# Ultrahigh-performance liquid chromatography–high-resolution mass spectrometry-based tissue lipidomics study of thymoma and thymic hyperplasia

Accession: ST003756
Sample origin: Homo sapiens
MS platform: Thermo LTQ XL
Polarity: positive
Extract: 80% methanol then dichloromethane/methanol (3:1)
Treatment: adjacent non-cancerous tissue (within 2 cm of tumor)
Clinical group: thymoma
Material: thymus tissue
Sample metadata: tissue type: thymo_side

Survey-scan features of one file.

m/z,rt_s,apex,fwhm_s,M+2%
803.765,993,3.7e3,11,-
976.830,994,7.0e4,6,19
105.424,994,1.1e4,5,-
175.163,994,6.1e3,7,-
953.753,994,5.3e3,6,-
924.755,994,5.0e3,7,-
914.849,994,4.5e3,8,-
118.122,994,4.4e3,82,-
457.434,994,3.3e3,7,-
102.533,995,6.0e4,6,-
102.645,995,3.5e4,6,-
105.648,995,2.7e4,5,-
105.759,995,1.5e4,4,-
927.736,995,1.3e4,7,20
943.711,995,7.3e3,6,-
899.813,995,5.2e3,8,-
228.990,995,3.6e3,57,-
171.185,996,7.9e3,28,-
1143.365,997,1.9e4,6,62
205.085,997,1.6e4,62,-
1142.363,997,1.5e4,8,-
121.119,997,9.2e3,18,-
808.719,997,7.9e3,15,-
799.676,997,6.2e3,6,-
1173.394,997,4.3e3,4,-
1170.393,997,4.1e3,4,-
1002.846,997,3.9e3,5,-
798.744,998,4.2e3,8,-
851.708,999,2.5e4,8,-
825.692,999,1.4e4,8,-
867.681,999,8.4e3,8,-
822.775,1000,9.5e3,6,-
950.792,1000,8.1e3,6,-
256.175,1000,5.6e3,13,-
205.187,1000,3.6e3,4,-
872.833,1001,4.3e4,6,-
872.845,1001,4.2e4,5,21
872.704,1001,4.0e4,3,26
196.801,1001,3.0e4,9,-
823.743,1001,2.5e4,5,-
